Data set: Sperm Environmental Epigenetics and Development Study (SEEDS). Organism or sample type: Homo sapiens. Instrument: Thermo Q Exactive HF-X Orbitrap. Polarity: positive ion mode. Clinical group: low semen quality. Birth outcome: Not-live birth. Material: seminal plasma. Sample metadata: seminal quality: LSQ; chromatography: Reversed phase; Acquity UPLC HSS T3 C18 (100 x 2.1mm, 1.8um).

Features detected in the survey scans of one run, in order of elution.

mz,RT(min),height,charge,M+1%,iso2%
377.6817,3.63,5.1e5,-,-,-
174.1364,3.63,3.4e5,-,-,-
105.0700,3.66,1.1e7,-,-,-
122.0966,3.66,8.0e6,-,-,-
222.1601,3.66,1.3e6,-,-,-
373.8404,3.66,8.3e5,-,-,-
124.0394,3.66,7.4e5,-,-,-
152.0706,3.66,4.4e5,-,-,-
163.0603,3.66,3.8e5,-,-,-
157.0837,3.68,1.6e7,-,-,-
149.0123,3.68,1.3e7,-,-,-
100.0758,3.68,5.9e6,-,-,-
122.0578,3.68,3.3e6,-,-,-
427.6905,3.68,1.1e6,-,-,-
134.9966,3.71,1.4e7,-,-,-
161.0122,3.71,2.6e6,-,-,-
120.9795,3.71,7.0e5,-,-,-
179.0228,3.71,5.4e5,-,-,-
127.0504,3.71,4.9e5,-,-,-
203.0163,3.71,4.1e5,-,-,-
482.9678,3.73,3.5e6,-,-,-
155.0316,3.73,3.4e6,-,-,-
432.7170,3.73,1.2e6,-,-,-
115.0390,3.73,7.3e5,-,-,-
432.9679,3.73,5.3e5,-,-,-
198.9850,3.73,5.1e5,-,-,-
236.9904,3.73,5.1e5,-,-,-
75.0805,3.73,3.7e5,-,-,-
96.0429,3.73,3.5e5,-,-,-
197.0060,3.73,3.3e5,-,-,-
234.1584,3.76,1.7e7,1,13,-
254.1362,3.76,1.5e7,-,-,-
232.1612,3.76,1.1e7,-,-,-
461.2285,3.76,9.2e6,3,71,-
232.1632,3.76,8.4e6,-,-,-
144.1020,3.76,7.8e6,-,-,-
232.1761,3.76,5.7e6,-,-,-
232.1436,3.76,5.6e6,-,-,-
394.1881,3.76,5.3e6,-,-,-
393.9874,3.76,4.4e6,-,-,-
